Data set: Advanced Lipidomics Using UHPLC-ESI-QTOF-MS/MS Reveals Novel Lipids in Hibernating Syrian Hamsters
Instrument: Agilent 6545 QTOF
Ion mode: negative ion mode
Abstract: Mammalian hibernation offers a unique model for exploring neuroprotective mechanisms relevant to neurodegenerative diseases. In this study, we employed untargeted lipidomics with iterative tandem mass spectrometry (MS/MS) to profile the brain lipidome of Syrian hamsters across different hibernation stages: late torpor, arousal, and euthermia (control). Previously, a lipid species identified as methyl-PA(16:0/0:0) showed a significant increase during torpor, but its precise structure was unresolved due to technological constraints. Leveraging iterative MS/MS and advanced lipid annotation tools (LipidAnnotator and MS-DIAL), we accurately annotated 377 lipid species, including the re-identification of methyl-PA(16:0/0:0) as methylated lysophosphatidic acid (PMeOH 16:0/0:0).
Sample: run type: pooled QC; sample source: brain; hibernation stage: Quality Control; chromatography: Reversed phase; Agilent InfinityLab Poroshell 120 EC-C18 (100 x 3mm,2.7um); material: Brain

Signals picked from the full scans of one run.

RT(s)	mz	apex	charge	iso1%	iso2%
726	551.503	1.6e3	-	-	-
726	732.305	1.6e3	-	-	-
726	721.609	1.5e3	-	-	-
726	1026.754	1.2e3	-	-	-
726	606.480	1.1e3	-	-	-
726	812.616	3.9e3	1	51	-
726	841.568	2.5e3	-	-	-
726	966.686	2.2e3	1	71	-
726	867.595	2.0e3	1	78	-
726	596.541	2.0e3	-	-	-
726	786.604	1.9e3	-	-	-
726	817.640	1.8e3	-	-	-
726	611.525	1.5e3	-	-	-
726	854.575	1.2e3	-	-	-
726	934.696	1.1e3	-	-	-
726	633.457	8.4e2	-	-	-
727	1072.685	5.5e3	1	55	20
727	1584.274	5.4e3	1	111	64
727	958.627	5.1e3	1	63	29
727	990.682	5.0e3	1	61	-
727	1028.614	4.2e3	1	57	27
727	1610.289	2.7e3	1	114	67
727	906.603	2.3e3	1	60	109
727	1104.867	2.3e3	1	78	-
727	557.493	1.7e3	-	-	-
727	1118.883	1.7e3	1	83	-
727	936.739	1.7e3	-	-	-
727	843.655	1.6e3	-	-	-
727	958.714	1.6e3	-	-	-
727	1110.947	1.5e3	-	-	-
727	944.657	1.4e3	1	75	-
727	926.703	1.4e3	-	-	-
727	1196.676	1.4e3	-	-	-
727	896.552	1.2e3	-	-	-
727	984.669	1.2e3	-	-	-
727	1192.620	9.3e2	-	-	-
727	1054.783	5.6e3	1	62	29
727	449.327	5.1e3	-	-	-
727	1154.689	2.1e3	1	58	-
727	292.202	1.5e3	-	-	-
727	971.675	1.3e3	-	-	-
727	923.575	1.3e3	-	-	-
727	327.182	1.2e3	-	-	-
727	936.579	1.1e3	-	-	-
727	1278.678	9.3e2	-	-	-
728	1110.617	2.2e3	1	78	-
728	613.498	1.4e3	-	-	-
728	171.138	1.4e3	-	-	-
728	704.576	1.3e3	-	-	-
728	566.282	1.3e3	-	-	-
728	306.217	1.2e3	-	-	-
728	949.596	1.2e3	-	-	-
728	890.624	3.0e3	1	58	-
728	648.286	2.2e3	-	-	-
728	972.628	1.8e3	1	44	-
728	962.756	1.6e3	-	-	-
728	730.288	1.3e3	-	-	-
728	134.893	1.1e3	-	-	-
728	812.291	1.0e3	-	-	-
728	884.676	8.4e2	-	-	-
728	236.103	8.3e2	-	-	-
728	483.315	7.8e2	-	-	-
729	631.506	5.7e3	1	40	35
729	639.512	5.3e3	1	42	37
729	785.617	2.9e3	-	-	-
729	884.717	2.8e3	-	-	-
729	389.290	1.8e3	-	-	-
729	914.685	1.4e3	-	-	-
729	858.702	5.5e3	1	64	-
729	382.376	2.8e3	-	-	-
729	861.677	2.3e3	-	-	-
729	834.657	2.0e3	1	55	-
729	771.645	1.7e3	-	-	-
729	309.278	1.2e3	-	-	-
729	443.336	1.2e3	-	-	-
729	101.059	9.1e2	-	-	-
729	221.153	8.4e2	-	-	-
729	872.629	7.6e2	-	-	-
730	1004.767	4.3e3	1	63	-
730	695.635	3.5e3	-	-	-
730	415.306	2.0e3	-	-	-
730	768.669	1.8e3	1	52	-
730	899.694	1.6e3	-	-	-
730	418.324	1.2e3	-	-	-
730	697.610	1.2e3	-	-	-
730	366.269	1.2e3	-	-	-
730	744.624	1.2e3	-	-	-
730	671.589	9.8e2	-	-	-
730	670.588	8.0e2	-	-	-
730	924.674	3.0e3	1	54	-
730	836.696	2.1e3	-	-	-
730	701.572	1.5e3	1	70	-
730	978.721	9.4e2	-	-	-
730	877.785	9.0e2	-	-	-
730	483.301	7.7e2	-	-	-
731	1030.783	4.6e3	1	76	-
731	1034.709	4.1e3	1	58	-
731	981.770	4.0e3	1	27	-
731	1056.690	1.8e3	-	-	-
731	952.836	1.6e3	-	-	-
